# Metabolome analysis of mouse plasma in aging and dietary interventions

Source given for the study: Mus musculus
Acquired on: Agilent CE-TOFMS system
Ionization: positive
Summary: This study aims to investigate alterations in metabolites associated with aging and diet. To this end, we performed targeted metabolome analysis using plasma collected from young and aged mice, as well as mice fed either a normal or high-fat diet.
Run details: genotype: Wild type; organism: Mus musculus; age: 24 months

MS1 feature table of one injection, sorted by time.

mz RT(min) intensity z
201.112 1.99 2.3e3 -
67.162 2.02 3.5e3 -
164.991 2.02 2.8e3 -
55.037 2.03 1.1e4 -
97.171 2.04 5.8e3 -
66.794 2.04 3.7e3 -
51.106 2.04 2.3e3 -
66.253 2.05 7.7e3 -
203.078 2.08 2.4e3 -
67.413 2.08 2.4e3 -
66.860 2.09 3.4e3 -
129.033 2.10 1.0e4 -
87.079 2.10 2.6e3 -
385.290 2.12 2.5e3 -
487.358 2.13 2.8e3 -
67.332 2.13 2.5e3 -
67.503 2.16 2.4e3 -
164.984 2.18 3.2e3 -
165.013 2.18 2.8e3 -
93.092 2.19 4.8e3 -
66.841 2.19 3.7e3 -
66.888 2.19 3.4e3 -
182.037 2.19 2.8e3 -
67.257 2.20 2.8e3 -
93.088 2.22 4.8e3 -
101.013 2.22 2.5e3 -
66.281 2.25 7.1e3 -
66.399 2.26 6.3e3 -
67.323 2.27 2.5e3 -
165.004 2.28 3.1e3 -
66.028 2.29 8.5e3 -
64.019 2.29 2.9e3 -
385.297 2.29 2.4e3 -
55.037 2.30 1.0e4 -
64.803 2.30 2.3e3 -
67.266 2.32 2.7e3 -
311.260 2.33 4.5e3 -
67.219 2.34 2.8e3 -
65.850 2.35 1.1e4 -
65.986 2.35 9.2e3 -
67.299 2.36 2.5e3 -
66.992 2.37 3.2e3 -
297.245 2.37 2.6e3 -
67.361 2.38 2.4e3 -
66.295 2.39 6.9e3 -
66.973 2.39 3.3e3 -
69.000 2.40 4.9e3 -
116.986 2.40 4.4e3 -
164.991 2.40 3.1e3 -
182.032 2.42 3.0e3 -
644.012 2.42 2.3e3 -
65.878 2.43 1.1e4 -
67.370 2.45 2.8e3 -
65.827 2.46 1.2e4 -
68.076 2.46 2.7e3 -
487.357 2.46 2.6e3 -
55.037 2.48 1.0e4 -
67.257 2.52 2.8e3 -
487.365 2.52 2.7e3 -
66.160 2.53 1.3e4 -
117.010 2.53 2.4e3 -
67.025 2.54 3.3e3 -
67.332 2.55 2.6e3 -
297.239 2.57 2.6e3 -
201.117 2.57 2.4e3 -
137.032 2.58 2.3e3 -
66.028 2.59 8.6e3 -
68.075 2.59 2.6e3 -
66.253 2.62 7.4e3 -
311.254 2.63 5.0e3 -
162.995 2.63 3.4e3 -
165.021 2.63 2.6e3 -
87.080 2.63 2.4e3 -
116.996 2.64 4.6e3 -
101.009 2.65 2.3e3 -
66.531 2.66 4.8e3 -
66.747 2.66 3.8e3 -
487.358 2.67 2.8e3 -
83.149 2.68 2.6e3 -
182.032 2.69 3.1e3 -
64.019 2.69 3.0e3 -
66.361 2.70 6.5e3 -
66.936 2.70 3.3e3 -
68.072 2.70 2.6e3 -
65.939 2.72 1.0e4 -
183.215 2.72 2.3e3 -
107.069 2.73 3.9e3 -
297.245 2.73 2.6e3 -
116.986 2.74 3.9e3 -
84.962 2.75 2.5e3 -
66.832 2.76 3.6e3 -
355.280 2.78 6.1e3 -
68.020 2.79 4.1e3 -
425.219 2.80 7.5e3 -
125.039 2.80 2.9e3 -
385.298 2.80 2.6e3 -
66.625 2.83 4.4e3 -
66.512 2.84 5.0e3 -
93.089 2.85 4.9e3 -
64.980 2.86 2.7e3 -
